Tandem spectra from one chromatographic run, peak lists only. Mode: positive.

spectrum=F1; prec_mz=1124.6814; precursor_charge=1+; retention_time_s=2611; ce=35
1066.5461, 1.00
1065.5531, 0.40
1106.5708, 0.25
995.5879, 0.09
1105.5969, 0.08
1067.6250, 0.06
1038.5697, 0.06

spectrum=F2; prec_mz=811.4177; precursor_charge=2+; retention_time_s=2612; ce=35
736.5446, 1.00
680.0348, 0.65
1164.4427, 0.19
737.4289, 0.19
666.4410, 0.14
1165.4895, 0.14
680.9028, 0.13
788.5803, 0.12
1221.5046, 0.11
665.7447, 0.11
723.0081, 0.11
722.3017, 0.09
1065.3572, 0.09
727.6937, 0.09
787.8105, 0.09
1222.5815, 0.08
793.0369, 0.07
1066.4431, 0.05

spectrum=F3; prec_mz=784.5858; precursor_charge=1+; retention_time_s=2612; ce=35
622.3795, 1.00
643.6450, 0.72
500.4416, 0.57
601.2629, 0.24
529.0790, 0.23
506.4783, 0.22
725.6564, 0.19
642.8908, 0.19
652.8997, 0.18
741.5511, 0.15
766.4069, 0.14
599.3098, 0.10
636.5287, 0.10
456.0546, 0.07
524.2153, 0.06
255.3213, 0.05
319.0715, 0.05
722.7253, 0.05

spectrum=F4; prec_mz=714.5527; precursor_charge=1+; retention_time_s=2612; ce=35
696.2789, 1.00
523.9238, 0.27
534.3193, 0.25
553.3644, 0.23
573.5524, 0.23
670.2366, 0.13
402.8350, 0.11
575.6505, 0.10
599.4634, 0.10
616.1632, 0.10
686.6126, 0.08
574.3306, 0.07
516.7329, 0.07
456.7158, 0.06
557.0095, 0.05
643.4140, 0.05
556.2990, 0.04

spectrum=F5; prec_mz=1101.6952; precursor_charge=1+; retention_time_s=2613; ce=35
665.1835, 1.00
647.2656, 0.26
1083.6096, 0.22
1043.3584, 0.17
485.2873, 0.16
607.3274, 0.12
486.1869, 0.10
504.1863, 0.07
339.1903, 0.06
988.4418, 0.05
514.1658, 0.04

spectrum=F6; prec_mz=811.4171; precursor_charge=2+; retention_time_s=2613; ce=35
736.5681, 1.00
680.0266, 0.65
1164.4711, 0.18
722.6026, 0.16
666.5015, 0.16
737.5363, 0.15
1165.5149, 0.14
788.4925, 0.13
680.9589, 0.11
665.8327, 0.11
787.8026, 0.09
1065.4210, 0.09
793.0272, 0.08
1221.4988, 0.08
727.6387, 0.07
1222.4249, 0.07
994.4144, 0.05
1066.4509, 0.05

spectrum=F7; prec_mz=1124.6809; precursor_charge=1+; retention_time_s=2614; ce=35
1066.5643, 1.00
1065.6533, 0.50
1106.5527, 0.30
1105.5461, 0.10
1067.5625, 0.09
995.5353, 0.09
1038.6085, 0.05
994.5079, 0.05
864.5721, 0.04

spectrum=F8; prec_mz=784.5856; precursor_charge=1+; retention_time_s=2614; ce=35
643.4531, 1.00
524.2239, 0.68
622.3443, 0.67
500.3080, 0.39
506.4106, 0.34
642.3732, 0.26
599.3787, 0.17
341.1434, 0.11
725.3401, 0.10
473.2462, 0.10
519.4796, 0.07
724.2327, 0.07
359.3044, 0.07
472.3199, 0.07
604.5635, 0.05
752.0616, 0.05
511.3974, 0.04
387.4226, 0.04

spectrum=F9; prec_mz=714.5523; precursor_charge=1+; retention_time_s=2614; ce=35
696.3873, 1.00
695.6132, 0.42
573.3535, 0.23
574.6530, 0.10
552.9059, 0.07
599.2536, 0.07
588.3607, 0.06
207.1946, 0.06
650.2870, 0.06
215.1522, 0.05
575.3234, 0.04
516.4016, 0.04

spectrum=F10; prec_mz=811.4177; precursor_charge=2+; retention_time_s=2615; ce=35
736.5966, 1.00
680.0766, 0.76
666.0638, 0.22
1164.5033, 0.20
737.4180, 0.18
1165.5011, 0.17
722.6063, 0.17
788.4929, 0.16
1221.5127, 0.10
681.1498, 0.10
1065.4089, 0.09
1222.5643, 0.08
727.7408, 0.07
787.8234, 0.07
1066.4055, 0.07
793.1068, 0.07
666.9617, 0.06
994.4271, 0.05

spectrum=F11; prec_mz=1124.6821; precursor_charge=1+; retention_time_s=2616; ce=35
1065.5829, 1.00
1066.5663, 0.98
1106.5912, 0.25
1105.6149, 0.25
995.5162, 0.09
994.5065, 0.09
1038.5414, 0.07
1037.5558, 0.05
1067.5448, 0.05
863.4443, 0.05

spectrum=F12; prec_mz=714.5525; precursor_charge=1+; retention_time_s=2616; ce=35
696.1590, 1.00
553.6166, 0.17
573.3752, 0.08
616.3788, 0.08
589.3756, 0.07
534.4515, 0.06
557.6990, 0.06
468.1618, 0.05
698.5107, 0.05
575.5120, 0.05
378.3485, 0.04
517.5182, 0.04

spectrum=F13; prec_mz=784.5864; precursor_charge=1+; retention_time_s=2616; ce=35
506.5286, 1.00
622.4161, 0.98
500.3740, 0.92
643.4006, 0.66
524.7321, 0.56
599.4783, 0.40
359.2688, 0.36
524.1306, 0.36
350.0378, 0.23
739.2987, 0.17
604.3618, 0.15
575.2261, 0.14
505.5879, 0.14
653.2679, 0.13
722.9958, 0.12
291.1806, 0.11
581.3759, 0.11
272.2499, 0.10

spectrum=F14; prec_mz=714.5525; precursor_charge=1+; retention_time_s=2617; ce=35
696.2892, 1.00
573.6030, 0.21
534.1545, 0.20
616.4832, 0.08
691.2484, 0.06
437.4431, 0.05
541.8157, 0.05

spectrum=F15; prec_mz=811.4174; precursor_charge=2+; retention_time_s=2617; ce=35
736.5599, 1.00
680.0851, 0.70
1165.4133, 0.17
666.4565, 0.17
737.5345, 0.16
1164.4661, 0.15
788.0563, 0.13
722.9589, 0.13
665.7792, 0.12
680.9501, 0.11
1221.4656, 0.09
1065.3230, 0.08
1222.5635, 0.08
722.3188, 0.07
727.7136, 0.06
1066.4131, 0.06
793.2657, 0.06
788.8220, 0.04

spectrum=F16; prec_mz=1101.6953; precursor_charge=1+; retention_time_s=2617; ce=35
665.2021, 1.00
647.3655, 0.30
1083.4836, 0.28
1043.2523, 0.19
485.2244, 0.16
486.2346, 0.11
607.2264, 0.11
891.3307, 0.06
504.3288, 0.05
339.2552, 0.05
514.3245, 0.05
892.3724, 0.05
632.3207, 0.04

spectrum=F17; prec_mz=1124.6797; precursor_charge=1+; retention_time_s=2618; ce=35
1066.5627, 1.00
1065.5470, 0.74
1106.5728, 0.25
1105.5815, 0.18
995.5060, 0.07
1038.5872, 0.07
994.4962, 0.06
1067.6313, 0.05
1037.5911, 0.05

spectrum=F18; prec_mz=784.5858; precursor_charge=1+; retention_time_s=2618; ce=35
622.2437, 1.00
500.2156, 0.65
643.4331, 0.60
506.3861, 0.51
524.0570, 0.37
741.2683, 0.31
671.4461, 0.29
769.2044, 0.25
599.3893, 0.25
642.6785, 0.24
525.2277, 0.17
359.2591, 0.16
597.8235, 0.13
766.0179, 0.10
657.0042, 0.10
540.3768, 0.10
747.7668, 0.07
740.0513, 0.07

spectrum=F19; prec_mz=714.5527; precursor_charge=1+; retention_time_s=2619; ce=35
696.2546, 1.00
534.4176, 0.14
516.5390, 0.09
589.2267, 0.08
552.4339, 0.06
573.4887, 0.05
601.4067, 0.05

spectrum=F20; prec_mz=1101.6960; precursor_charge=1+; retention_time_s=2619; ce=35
665.2031, 1.00
647.2495, 0.28
1083.5951, 0.26
1043.3380, 0.21
485.2781, 0.15
607.2275, 0.12
486.1668, 0.09
892.1782, 0.07
891.2148, 0.06
988.3738, 0.05
339.2159, 0.05
504.2943, 0.04

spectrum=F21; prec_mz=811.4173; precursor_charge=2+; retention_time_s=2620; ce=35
736.6163, 1.00
680.4460, 0.43
679.7588, 0.25
666.0830, 0.22
737.5261, 0.20
1164.4651, 0.19
1165.4879, 0.18
722.7302, 0.16
788.1144, 0.15
1065.4034, 0.09
1222.5621, 0.09
1221.5039, 0.09
793.0077, 0.06
1066.3325, 0.06
788.9500, 0.06
728.0339, 0.06
666.9157, 0.06
994.4000, 0.04

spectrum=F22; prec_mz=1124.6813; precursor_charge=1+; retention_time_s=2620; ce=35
1066.5341, 1.00
1065.5022, 0.31
1106.5737, 0.25
995.5421, 0.07
1067.6162, 0.06
1105.5735, 0.05
1038.5625, 0.05

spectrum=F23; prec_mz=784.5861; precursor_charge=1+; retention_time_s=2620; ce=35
643.2471, 1.00
622.3138, 0.90
500.2481, 0.60
359.2900, 0.53
524.4335, 0.32
506.1947, 0.21
739.1842, 0.20
604.4170, 0.15
597.1922, 0.14
725.6495, 0.12
599.4059, 0.12
671.1180, 0.12
285.2917, 0.11
504.6572, 0.11
713.4665, 0.11
756.3922, 0.11
735.1506, 0.09
737.3406, 0.09

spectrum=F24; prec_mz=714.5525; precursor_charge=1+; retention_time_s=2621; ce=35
696.2661, 1.00
534.3428, 0.20
569.3601, 0.09
571.3280, 0.06
573.3560, 0.06
516.5438, 0.06
639.8687, 0.06
551.9706, 0.04
697.2492, 0.04
694.7902, 0.04

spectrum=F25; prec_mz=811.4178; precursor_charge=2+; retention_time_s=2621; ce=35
736.2740, 1.00
737.0109, 0.96
679.7783, 0.65
680.4642, 0.65
666.0319, 0.40
1164.4918, 0.34
788.0920, 0.27
1165.4990, 0.26
1065.4338, 0.18
1221.4504, 0.17
723.0371, 0.17
722.3743, 0.17
1222.4308, 0.14
793.5553, 0.12
1066.3936, 0.09
727.6507, 0.08
994.3230, 0.08
1166.4626, 0.08

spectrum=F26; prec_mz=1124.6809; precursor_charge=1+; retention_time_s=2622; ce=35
1066.5378, 1.00
1065.5645, 0.54
1106.5815, 0.26
1105.5848, 0.14
995.5690, 0.07
1038.6057, 0.06
994.5468, 0.05
1067.6750, 0.05

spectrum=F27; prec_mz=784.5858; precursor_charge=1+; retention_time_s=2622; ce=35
622.1660, 1.00
359.3776, 0.74
643.6603, 0.67
506.1894, 0.65
500.2302, 0.53
642.9624, 0.43
671.3282, 0.31
626.3564, 0.31
524.4864, 0.26
739.1862, 0.25
756.5454, 0.25
766.7002, 0.22
599.0662, 0.22
766.0417, 0.17
737.2137, 0.16
723.2446, 0.16
545.3867, 0.15
503.3174, 0.15

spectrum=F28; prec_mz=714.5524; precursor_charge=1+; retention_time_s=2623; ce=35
696.3024, 1.00
534.3085, 0.09
573.4743, 0.09
557.3809, 0.07
479.2397, 0.05
553.2256, 0.05
516.3167, 0.04
695.4354, 0.04
570.6069, 0.04
418.9753, 0.04

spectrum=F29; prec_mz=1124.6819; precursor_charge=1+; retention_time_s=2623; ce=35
1066.5542, 1.00
1065.5195, 0.63
1106.5823, 0.23
1105.5930, 0.15
995.5638, 0.09
994.4580, 0.07
1038.5657, 0.06
1067.5991, 0.06

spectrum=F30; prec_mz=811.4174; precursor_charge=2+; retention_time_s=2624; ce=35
736.5866, 1.00
680.0667, 0.74
666.1003, 0.28
737.3914, 0.25
1165.5024, 0.20
1164.4707, 0.19
722.6288, 0.19
680.9103, 0.18
788.2420, 0.16
1222.4901, 0.11
1221.4967, 0.10
1065.4432, 0.10
1066.4270, 0.07
793.9062, 0.06
666.9918, 0.06
727.7065, 0.06
793.2879, 0.05
723.4936, 0.05

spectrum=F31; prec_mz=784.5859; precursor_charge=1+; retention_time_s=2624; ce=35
643.6278, 1.00
524.2134, 0.74
622.3759, 0.34
506.4080, 0.30
500.4010, 0.28
599.4063, 0.23
756.3453, 0.19
654.5252, 0.18
448.5486, 0.15
642.2958, 0.15
626.2471, 0.14
355.1648, 0.13
437.0897, 0.12
294.9847, 0.10
655.1450, 0.09
671.0972, 0.09
668.2009, 0.09
645.7114, 0.09

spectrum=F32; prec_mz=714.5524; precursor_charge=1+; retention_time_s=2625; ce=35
696.3602, 1.00
695.7401, 0.35
534.3801, 0.13
573.3741, 0.11
468.2136, 0.10
516.4172, 0.07
697.3781, 0.07
639.2299, 0.07
574.4581, 0.06
533.7444, 0.06
467.4132, 0.06
530.2746, 0.04

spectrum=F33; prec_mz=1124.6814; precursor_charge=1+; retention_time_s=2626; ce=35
1066.5823, 1.00
1065.6422, 0.43
1106.5999, 0.26
1105.5547, 0.10
995.5696, 0.10
1067.6083, 0.07
1038.5933, 0.06
1096.6290, 0.05
994.5546, 0.04

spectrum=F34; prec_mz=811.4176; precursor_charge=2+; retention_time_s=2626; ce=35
736.6061, 1.00
680.4725, 0.47
679.7234, 0.33
666.0226, 0.25
1164.4744, 0.18
737.4142, 0.17
722.6037, 0.17
788.0776, 0.13
1165.5078, 0.12
1221.4404, 0.11
1065.3438, 0.09
1222.5104, 0.08
994.3958, 0.06
793.1373, 0.06
728.0221, 0.06
1066.3936, 0.05
1166.5209, 0.04
666.9828, 0.04

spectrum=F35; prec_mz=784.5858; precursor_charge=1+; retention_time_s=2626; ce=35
643.4885, 1.00
506.5233, 0.42
524.2127, 0.32
622.3508, 0.29
500.2041, 0.28
766.4520, 0.23
359.1864, 0.22
642.2767, 0.20
604.5130, 0.14
677.3775, 0.13
671.6131, 0.13
524.9028, 0.12
672.4344, 0.08
599.2128, 0.08
603.8257, 0.08
626.2367, 0.07
545.1708, 0.07
640.3625, 0.07

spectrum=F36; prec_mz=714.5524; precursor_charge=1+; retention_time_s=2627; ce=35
696.1669, 1.00
574.0127, 0.09
534.4145, 0.08
575.4550, 0.06
516.2108, 0.05
467.2108, 0.05
573.2183, 0.05

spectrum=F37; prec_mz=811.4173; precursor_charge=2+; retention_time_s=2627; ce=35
736.6027, 1.00
680.0712, 0.62
737.4742, 0.22
666.4318, 0.19
1164.4041, 0.17
680.9272, 0.15
1165.4481, 0.14
788.0536, 0.13
723.0891, 0.11
722.3668, 0.10
665.7784, 0.10
1222.5021, 0.09
1065.3513, 0.08
793.0776, 0.08
1221.4768, 0.07
1066.4460, 0.06
1166.4033, 0.06
727.6006, 0.05

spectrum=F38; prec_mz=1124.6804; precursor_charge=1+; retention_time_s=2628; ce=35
1066.5458, 1.00
1065.5388, 0.70
1106.5304, 0.29
1105.5793, 0.16
995.5715, 0.08
1038.5531, 0.07
994.5229, 0.06
1067.6433, 0.05

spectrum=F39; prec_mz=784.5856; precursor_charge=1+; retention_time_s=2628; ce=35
524.4181, 1.00
643.4888, 0.77
506.5500, 0.56
622.3975, 0.44
642.7559, 0.28
500.4733, 0.25
485.3357, 0.20
728.6589, 0.19
307.9862, 0.18
747.7288, 0.17
737.8163, 0.15
503.9366, 0.15
738.4996, 0.15
599.3319, 0.14
601.6331, 0.13
766.7131, 0.12
626.1328, 0.12
505.7928, 0.12

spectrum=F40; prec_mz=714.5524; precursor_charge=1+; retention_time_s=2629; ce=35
696.3775, 1.00
574.1255, 0.26
695.6175, 0.26
534.2876, 0.09
573.1313, 0.09
516.2976, 0.07

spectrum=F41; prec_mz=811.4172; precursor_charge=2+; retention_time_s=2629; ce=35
736.5801, 1.00
680.1004, 0.62
666.1097, 0.24
737.4661, 0.19
788.1376, 0.17
1164.4644, 0.14
1165.4728, 0.14
723.0276, 0.14
681.0024, 0.13
722.3188, 0.08
1221.4749, 0.08
1222.5010, 0.07
1066.4230, 0.07
793.0335, 0.07
1065.4023, 0.06
1166.4543, 0.06
793.9567, 0.05
788.9857, 0.04

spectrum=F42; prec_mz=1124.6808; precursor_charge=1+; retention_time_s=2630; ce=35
1066.5686, 1.00
1065.5591, 0.67
1106.6233, 0.27
1105.5967, 0.16
995.6055, 0.07
1067.6035, 0.07
1038.5864, 0.06
994.5342, 0.06
1096.6187, 0.04

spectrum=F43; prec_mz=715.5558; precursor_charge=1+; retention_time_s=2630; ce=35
697.1936, 1.00
595.5391, 0.49
644.8419, 0.49
556.6671, 0.32
574.6480, 0.28
535.5142, 0.28
561.9103, 0.26
518.3943, 0.23
698.0295, 0.21
683.8093, 0.21
683.1242, 0.15
448.1278, 0.15
497.3805, 0.12
590.4637, 0.11
617.4103, 0.09
656.2662, 0.08
543.0328, 0.07
456.0473, 0.07

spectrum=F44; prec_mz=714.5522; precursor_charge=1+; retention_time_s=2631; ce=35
696.3206, 1.00
695.7142, 0.16
534.3342, 0.15
573.3932, 0.04

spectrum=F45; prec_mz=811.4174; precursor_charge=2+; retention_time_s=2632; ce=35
736.5484, 1.00
680.0944, 0.69
666.1473, 0.24
737.4633, 0.24
722.6175, 0.19
1164.4163, 0.17
788.5821, 0.15
1165.4272, 0.15
681.0023, 0.14
1222.5537, 0.11
1065.3804, 0.10
787.8127, 0.08
1221.4695, 0.08
994.4134, 0.06
1066.3813, 0.06
1166.4644, 0.06
727.7050, 0.05
793.9820, 0.05

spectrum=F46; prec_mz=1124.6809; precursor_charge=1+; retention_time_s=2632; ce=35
1066.5811, 1.00
1065.5585, 0.36
1106.6465, 0.24
1105.7643, 0.09
995.5369, 0.07
1067.5444, 0.07
1038.5164, 0.06
994.6550, 0.04
1096.5721, 0.04

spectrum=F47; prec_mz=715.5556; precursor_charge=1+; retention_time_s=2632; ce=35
697.1604, 1.00
580.1845, 0.45
617.4915, 0.35
502.7112, 0.27
535.4034, 0.22
590.2513, 0.21
572.4498, 0.21
532.3438, 0.19
541.0884, 0.17
698.3383, 0.14
552.8344, 0.11
349.3491, 0.08

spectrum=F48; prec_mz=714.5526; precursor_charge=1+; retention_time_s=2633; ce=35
696.2104, 1.00
534.3123, 0.19
551.8319, 0.07
431.4072, 0.05
574.3665, 0.05
608.6088, 0.04
517.1202, 0.04

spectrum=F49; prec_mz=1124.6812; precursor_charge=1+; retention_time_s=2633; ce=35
1066.5656, 1.00
1065.6095, 1.00
1106.6121, 0.26
1105.6198, 0.23
994.5634, 0.09
995.5538, 0.08
1037.5739, 0.06
1038.5448, 0.06

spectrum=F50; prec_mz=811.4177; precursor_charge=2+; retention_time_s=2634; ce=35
736.5607, 1.00
680.0965, 0.73
666.1465, 0.24
737.5176, 0.21
722.6617, 0.21
1164.4735, 0.18
1165.4376, 0.16
1222.5662, 0.12
680.9671, 0.12
788.5029, 0.11
1065.3220, 0.10
1221.4760, 0.09
727.9180, 0.08
787.8290, 0.07
1066.3751, 0.06
1166.4260, 0.06
793.3666, 0.05
723.4284, 0.05

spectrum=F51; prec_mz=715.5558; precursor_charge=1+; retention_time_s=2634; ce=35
697.3055, 1.00
618.6379, 0.59
679.5969, 0.55
535.3109, 0.42
613.5521, 0.42
261.3299, 0.38
611.4130, 0.38
377.0391, 0.34
543.6391, 0.33
329.3591, 0.31
617.5458, 0.27
698.3483, 0.21
553.2146, 0.21
676.2625, 0.18
534.0230, 0.17
646.5582, 0.17
364.2253, 0.14
576.3072, 0.11

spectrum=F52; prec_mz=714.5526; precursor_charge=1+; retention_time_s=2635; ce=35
696.2960, 1.00
534.3200, 0.35
553.8261, 0.19
516.0970, 0.13
697.5392, 0.12
573.2661, 0.11
695.1619, 0.08
516.8116, 0.06
428.8214, 0.05
542.1465, 0.05

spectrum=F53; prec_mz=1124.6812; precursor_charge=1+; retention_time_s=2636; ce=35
1066.5554, 1.00
1065.5376, 0.42
1106.5927, 0.26
1105.5818, 0.09
995.5337, 0.08
1038.5353, 0.07
1067.6002, 0.05
994.5034, 0.05
1096.5530, 0.04

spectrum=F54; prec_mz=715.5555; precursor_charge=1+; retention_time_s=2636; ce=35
535.3114, 1.00
383.1310, 0.82
282.9758, 0.70
687.2493, 0.64
646.5384, 0.53
686.5273, 0.52
697.4394, 0.47
552.7145, 0.41
427.0728, 0.39
497.5202, 0.37
617.4665, 0.35
338.8279, 0.29
573.2125, 0.26
301.3199, 0.25
572.2966, 0.19

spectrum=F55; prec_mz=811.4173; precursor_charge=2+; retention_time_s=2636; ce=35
736.9716, 1.00
680.0693, 0.87
736.2336, 0.67
1164.5120, 0.27
788.1164, 0.25
1165.4739, 0.22
665.8168, 0.19
666.4517, 0.18
680.9957, 0.17
1222.5247, 0.15
723.0632, 0.14
1065.3530, 0.14
1221.4050, 0.13
793.4031, 0.13
722.3519, 0.11
994.4039, 0.09
727.7092, 0.08
1066.3813, 0.07

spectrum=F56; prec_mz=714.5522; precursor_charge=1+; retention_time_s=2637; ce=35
696.1961, 1.00
534.3107, 0.17
574.5302, 0.10
461.2584, 0.06
573.3011, 0.05

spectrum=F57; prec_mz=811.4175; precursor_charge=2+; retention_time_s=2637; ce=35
736.6000, 1.00
680.0209, 0.64
1164.5176, 0.20
666.4501, 0.17
737.4482, 0.17
722.7501, 0.17
788.1107, 0.16
1165.4927, 0.15
680.9199, 0.13
1065.4022, 0.10
665.7828, 0.10
1222.5005, 0.09
1221.5121, 0.08
1066.5068, 0.08
793.0669, 0.06
728.4045, 0.06
994.4207, 0.05
793.9732, 0.04

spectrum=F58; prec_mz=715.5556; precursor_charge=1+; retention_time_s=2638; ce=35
697.3157, 1.00
574.3897, 0.38
588.2707, 0.38
686.8588, 0.29
630.3106, 0.26
345.3679, 0.24
263.1648, 0.19
530.6904, 0.17
534.2299, 0.17
698.1082, 0.12
213.1761, 0.08
652.3055, 0.07

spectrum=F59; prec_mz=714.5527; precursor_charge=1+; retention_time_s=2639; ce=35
696.5345, 1.00
695.7568, 0.43
534.4538, 0.12
557.4352, 0.08
574.1443, 0.06
671.9955, 0.06
575.4150, 0.04

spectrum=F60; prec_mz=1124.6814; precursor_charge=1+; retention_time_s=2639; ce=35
1066.5332, 1.00
1065.4906, 0.38
1106.5837, 0.26
1105.5321, 0.09
995.5430, 0.07
1067.6460, 0.07
1038.6394, 0.06

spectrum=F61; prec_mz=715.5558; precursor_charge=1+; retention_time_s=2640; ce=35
697.0062, 1.00
574.3907, 0.42
300.2293, 0.28
573.4869, 0.24
576.3163, 0.22
616.4858, 0.19
504.2004, 0.18
285.2877, 0.13
375.0469, 0.13
216.8644, 0.11
697.6472, 0.08
503.1296, 0.07
520.3140, 0.07
517.4476, 0.06
534.4745, 0.06
499.7496, 0.05

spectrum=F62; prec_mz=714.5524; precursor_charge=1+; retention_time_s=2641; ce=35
696.3494, 1.00
534.2691, 0.13
516.4116, 0.11
573.3973, 0.08
553.9416, 0.04

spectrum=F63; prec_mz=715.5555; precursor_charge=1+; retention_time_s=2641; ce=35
697.4108, 1.00
672.3113, 0.18
669.0614, 0.16
673.2411, 0.15
576.4064, 0.09
267.1595, 0.07
637.4398, 0.06
504.0689, 0.06
589.6198, 0.05
518.1240, 0.05
623.4811, 0.04
317.1317, 0.04

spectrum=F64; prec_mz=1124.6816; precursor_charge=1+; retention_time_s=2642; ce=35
1066.5315, 1.00
1065.5273, 0.79
1106.5669, 0.25
1105.5544, 0.19
995.5151, 0.09
994.5294, 0.08
1067.5432, 0.07
1038.5659, 0.06
1037.5293, 0.05

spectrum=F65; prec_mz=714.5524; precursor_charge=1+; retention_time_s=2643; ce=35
696.3405, 1.00
534.4581, 0.24
574.3475, 0.09
272.2179, 0.04

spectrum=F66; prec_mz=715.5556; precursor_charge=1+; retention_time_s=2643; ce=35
697.4536, 1.00
534.1445, 0.58
696.5562, 0.34
574.5543, 0.33
617.2064, 0.23
624.0068, 0.19
699.0474, 0.15
435.2654, 0.14
601.3498, 0.14
338.1716, 0.13
412.4941, 0.13
407.1783, 0.12
437.3010, 0.09
628.3267, 0.08
366.9263, 0.08
535.6262, 0.08
666.8442, 0.07
521.2664, 0.07

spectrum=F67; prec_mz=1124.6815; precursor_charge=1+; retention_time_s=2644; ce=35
1066.5671, 1.00
1065.5476, 0.35
1106.6007, 0.27
995.4963, 0.08
1105.5807, 0.07
1038.5239, 0.06
1067.6525, 0.05

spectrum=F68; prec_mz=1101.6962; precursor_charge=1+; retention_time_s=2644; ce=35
665.2076, 1.00
647.3079, 0.30
1083.5411, 0.22
485.3309, 0.20
1043.4487, 0.17
607.2518, 0.13
486.2080, 0.08
339.1368, 0.07
892.3014, 0.06
891.3799, 0.05
504.2945, 0.05

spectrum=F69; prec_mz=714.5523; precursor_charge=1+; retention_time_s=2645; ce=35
696.3494, 1.00
534.2604, 0.16
574.9808, 0.04
495.2526, 0.04

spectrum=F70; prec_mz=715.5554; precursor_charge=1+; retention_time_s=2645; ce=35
697.0344, 1.00
697.6664, 0.33
617.5657, 0.22
518.2219, 0.12
613.3265, 0.09
629.2712, 0.09
669.0944, 0.09
516.4178, 0.08
637.4377, 0.07
657.2928, 0.07
524.9172, 0.06
535.6172, 0.06
437.5295, 0.05

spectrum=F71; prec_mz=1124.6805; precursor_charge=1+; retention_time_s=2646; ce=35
1066.5613, 1.00
1065.5281, 0.91
1106.5798, 0.26
1105.5508, 0.21
994.5403, 0.08
995.5881, 0.08
1038.5848, 0.06
1037.6047, 0.06
864.4841, 0.05

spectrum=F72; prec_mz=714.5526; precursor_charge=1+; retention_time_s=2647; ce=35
696.3463, 1.00
534.2946, 0.20
640.3604, 0.06
695.7090, 0.05
573.3240, 0.04

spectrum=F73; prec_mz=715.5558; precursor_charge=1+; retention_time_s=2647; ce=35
697.2331, 1.00
696.2023, 0.41
575.7308, 0.16
571.5632, 0.14
590.3057, 0.12
461.0717, 0.10
406.0867, 0.10
616.3565, 0.10
559.1801, 0.09
683.9672, 0.08
679.4916, 0.08
402.0446, 0.08
595.1713, 0.08
419.0051, 0.08
552.2120, 0.08
584.2411, 0.07
312.2755, 0.07
573.7222, 0.07

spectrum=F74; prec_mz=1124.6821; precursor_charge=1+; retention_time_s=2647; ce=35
1066.5691, 1.00
1065.5251, 0.46
1106.5822, 0.27
1105.6094, 0.13
995.5349, 0.08
1067.6505, 0.06
1038.6489, 0.06
994.5151, 0.04

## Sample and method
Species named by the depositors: Spinacia oleracea
MS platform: LTQ-FT (Thermo Fisher Scientific)
Sample: tissue: leaf; cultivar: Wasesaradaakari; treatment: no film; organism: Spinacia oleracea
